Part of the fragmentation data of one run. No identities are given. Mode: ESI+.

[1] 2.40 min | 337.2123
59.0631=100
279.0962=12
337.2147=93

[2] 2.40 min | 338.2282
59.0626=47
60.0664=7
60.0827=14
127.0824=3
149.0323=3
237.1226=4
255.1433=3
279.1561=5
280.0990=3
303.2598=4
321.2795=5
338.2251=100

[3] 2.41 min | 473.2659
59.0629=11
295.1950=1
390.1616=1
413.2252=1
413.2738=1
417.2514=1
456.2896=1
473.2626=100

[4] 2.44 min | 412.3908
59.0629=34
133.0599=3
328.0894=5
376.3236=67
377.3386=3
394.3747=3
395.2553=4
412.3907=100

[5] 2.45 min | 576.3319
111.0955=3
119.0852=18
133.0632=3
149.0219=10
205.0857=3
263.1252=6
279.1529=6
280.1581=11
307.1208=4
321.2091=17
397.1960=10
411.1966=8
531.2709=69
576.3278=100

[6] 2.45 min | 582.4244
184.0712=11
300.2868=5
506.3604=6
524.3685=100
582.4269=12

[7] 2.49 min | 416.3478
59.0630=33
119.0844=35
120.0870=23
133.1018=2
136.0820=2
139.0760=2
211.2144=3
271.0957=3
280.1249=2
282.1530=2
283.1706=3
296.1986=3
356.2076=4
363.3261=5
367.2741=3
367.2971=2
381.2957=4
399.2490=8
399.2736=5
399.3300=6
399.3596=2
416.3506=100

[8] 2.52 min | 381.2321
102.1291=5
289.2503=7
321.2096=100
381.2367=21

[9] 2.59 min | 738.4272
102.0925=2
102.1284=16
525.1662=1
581.2485=7
637.3044=19
738.4217=100

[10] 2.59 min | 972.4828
581.2426=16
637.3040=100
638.3094=8
654.3311=29
972.4795=22

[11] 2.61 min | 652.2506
184.0774=9
185.0776=5
523.1630=7
579.2247=18
579.2543=7
592.4656=4
635.2711=53
635.2924=100
635.3937=7
637.2999=21

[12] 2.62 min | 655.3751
525.1807=5
526.1830=11
581.2425=12
582.2449=34
637.3044=7
638.3072=100

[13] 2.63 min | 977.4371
659.2889=100
660.2878=7
977.4360=76

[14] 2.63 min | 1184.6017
397.2011=5
531.2737=100
548.3012=13
637.3069=6
1184.6000=44

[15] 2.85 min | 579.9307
89.0599=4
177.1102=4
301.1407=100
302.1450=61
570.9139=5
571.4121=21
579.9283=84

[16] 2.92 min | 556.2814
159.0798=19
175.0152=5
231.0787=6
483.1952=10
539.2558=100
556.2824=14

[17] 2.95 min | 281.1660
121.0286=6
122.0308=5
123.0349=5
149.0225=56
150.0262=87
151.0275=100
205.0809=4
206.0850=8
207.0911=17
281.1670=32

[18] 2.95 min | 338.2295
59.0634=100
60.0650=20
60.0832=29
149.0213=6
159.1155=5
279.1651=12
280.0918=22
303.1962=9
321.1623=9
321.3191=16

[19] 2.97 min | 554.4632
133.0837=4
177.1115=4
207.0322=8
223.0624=15
266.9979=14
281.0509=14
297.0823=5
327.1963=5
355.0695=50
371.1012=63
419.1830=7
420.1827=16
537.1564=5
537.4342=42
554.4628=100

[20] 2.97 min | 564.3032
309.2755=59
367.3123=6
399.3233=5
443.2195=70
504.2784=100
529.8780=6
546.3844=10
547.4175=25
564.3115=13

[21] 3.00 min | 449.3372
59.0623=100
59.0738=14
88.1107=6
366.2034=24

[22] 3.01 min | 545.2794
183.0403=12
229.0013=33
379.1034=8
435.1692=100
545.2801=43

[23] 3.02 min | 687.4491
143.1526=9
221.1773=5
247.2044=5
291.2343=5
369.1782=5
408.3070=5
409.3104=12
553.2831=6
613.2682=5
614.2625=12
614.2875=10
615.8623=6
670.3353=100
678.9326=73
687.4451=96

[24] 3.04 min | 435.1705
59.0652=5
88.1183=4
117.0004=3
165.0338=8
183.0418=33
228.9985=53
293.1724=3
301.1369=4
379.0987=10
400.3409=13
418.2102=9
435.1717=100

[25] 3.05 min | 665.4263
119.0850=4
121.0687=5
149.0229=19
165.0884=6
209.1196=8
219.1717=4
279.1627=5
291.2360=10
437.1847=8
593.8499=21
609.2657=7
656.8990=29
656.9282=100

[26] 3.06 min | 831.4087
301.1431=13
553.2562=100
831.4073=20

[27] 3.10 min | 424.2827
85.0990=5
88.1192=13
96.9882=4
133.0847=8
146.1525=8
237.1471=67
239.1485=48
266.1572=7
309.2169=27
323.2243=100
337.2495=5
389.3028=25
389.3333=11
389.3576=8
407.3205=8
407.3333=11
407.3570=11
407.3736=25
422.2722=17

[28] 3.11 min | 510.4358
89.0615=5
104.1041=4
125.0000=3
133.0933=4
167.9797=3
184.0717=26
283.1698=13
375.2354=3
409.2747=4
449.2422=8
450.2770=3
475.3820=5
492.3396=11
492.3610=8
493.3909=9
493.4112=62
510.4434=100

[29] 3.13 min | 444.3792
59.0631=37
293.2474=3
309.2133=9
310.2135=69
311.2992=5
323.2271=18
324.2262=64
384.2510=25
395.3051=7
409.3698=7
427.3811=4
427.3899=6
444.3811=100

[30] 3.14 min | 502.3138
88.1125=10
133.0660=5
133.0998=10
173.1265=6
201.0431=5
201.1186=5
223.0533=8
291.2326=8
309.2097=28
323.2183=47
323.2391=8
324.2263=20
329.2478=6
351.1941=38
351.2141=11
359.2071=27
382.2617=63
382.2752=16
442.2802=14
443.2544=12
443.2705=17
443.2844=5
444.2576=5
446.1893=9
467.3743=12
485.3458=10
485.3813=15
502.3157=100

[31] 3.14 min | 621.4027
119.0881=2
165.0893=2
291.2339=3
561.3112=4
604.4010=5
612.8873=36
621.3965=100

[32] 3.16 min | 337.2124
59.0630=100
236.1440=7
279.0945=21
337.2161=73

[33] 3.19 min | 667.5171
309.2092=21
323.2263=12
383.2485=4
607.4963=10
667.5178=100

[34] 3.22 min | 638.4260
59.0628=12
526.1769=2
581.2874=1
582.1861=1
582.2408=4
621.3138=7
636.3011=1
638.4286=100

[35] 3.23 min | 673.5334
329.2437=100
367.2826=18
389.2632=6
673.5365=88

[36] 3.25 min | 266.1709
101.0654=12
105.0746=4
113.0559=8
123.0204=13
149.0215=50
150.0296=37
192.0749=11
213.1133=23
224.1408=29
231.1255=100
248.1174=49

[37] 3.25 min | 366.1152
88.1131=100

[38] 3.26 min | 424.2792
237.1485=11
323.2267=100
383.2469=11
424.2811=27

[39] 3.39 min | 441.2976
59.0639=6
88.1169=3
321.2109=2
323.2061=3
323.2348=14
381.1817=5
381.2895=10
423.3719=3
423.3937=1
424.3147=4
424.3599=5
441.3024=100

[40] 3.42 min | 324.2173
149.0239=42
163.1045=3
205.0853=13
223.1092=14
279.1607=35
282.1516=3
324.2207=100

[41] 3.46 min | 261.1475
79.0553=11
98.9775=100
99.9765=47
140.0055=25
141.0062=23
158.9940=11
159.0346=24
160.0034=26
201.0235=18
201.0664=30
226.1482=48
244.1405=20

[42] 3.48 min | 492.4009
101.1110=4
102.1282=100
149.0215=5
369.0219=7
391.2884=7
433.2640=5
475.2953=8
475.3206=11
475.3524=6
492.4038=76

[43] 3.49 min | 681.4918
191.1102=9
341.3389=3
496.2817=9
551.3304=3
552.3378=12
607.2470=8
607.2760=7
608.3851=4
608.4050=14
664.3907=3
664.4617=64
672.9913=18
681.4921=100

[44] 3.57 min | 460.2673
59.0633=4
88.1137=3
119.0859=25
133.0630=4
135.0799=12
177.1625=3
235.0505=3
249.1135=2
277.0988=2
281.1334=5
302.1538=4
313.2727=5
374.9457=2
377.2285=2
383.3444=6
400.1328=2
407.3681=7
411.3251=4
415.2141=38
419.2208=2
419.2511=3
425.3238=7
425.3659=3
425.3836=3
443.2484=2
443.2880=4
443.3263=5
460.2740=100

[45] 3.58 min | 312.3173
57.0720=2
58.0671=1
69.0743=2
71.0850=1
83.0840=3
96.0905=1
98.1039=1
108.0882=2
122.1057=1
128.1068=1
133.0997=1
135.1128=1
136.1215=2
137.1232=2
141.1162=3
143.1243=1
149.0233=2
161.0983=1
175.1093=1
214.2088=1
221.1183=1
277.2825=3
277.3023=2
295.1947=7
295.2204=1
295.2418=1
295.2886=10
312.3210=100

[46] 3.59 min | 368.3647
59.0629=100
88.1122=12
89.1156=7
310.3120=6
368.3643=80

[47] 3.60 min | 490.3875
83.0877=3
88.1144=2
100.1129=31
149.0207=3
180.9770=2
332.2895=29
361.1854=6
361.2108=4
377.1151=3
391.2820=3
417.2271=2
417.2481=4
430.2556=3
430.2936=2
455.3213=3
455.3607=3
473.2754=3
473.3199=11
490.3941=100

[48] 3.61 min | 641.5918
219.1736=4
332.2906=100

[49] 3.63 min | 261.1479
98.9741=100
99.9818=14
140.0043=33
140.9999=28
158.9946=15
159.0302=5
159.0436=10
160.0337=35
201.0597=54

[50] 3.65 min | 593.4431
71.0876=1
89.0594=3
133.0847=7
175.0961=3
177.1129=7
203.0785=1
221.1321=3
265.1750=1
279.1578=1
284.2879=2
284.3050=1
296.2956=1
298.2970=1
298.3094=11
310.3150=3
333.7781=1
385.3732=1
423.3539=3
450.2656=3
458.7769=3
533.2575=2
576.3532=4
576.3741=1
584.9166=13
584.9348=14
593.4398=100

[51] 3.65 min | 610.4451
88.1145=7
301.1410=100
311.2901=22
312.3280=5
355.0729=5
592.2197=6
593.3774=10
593.4632=9

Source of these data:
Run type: pooled QC
Title: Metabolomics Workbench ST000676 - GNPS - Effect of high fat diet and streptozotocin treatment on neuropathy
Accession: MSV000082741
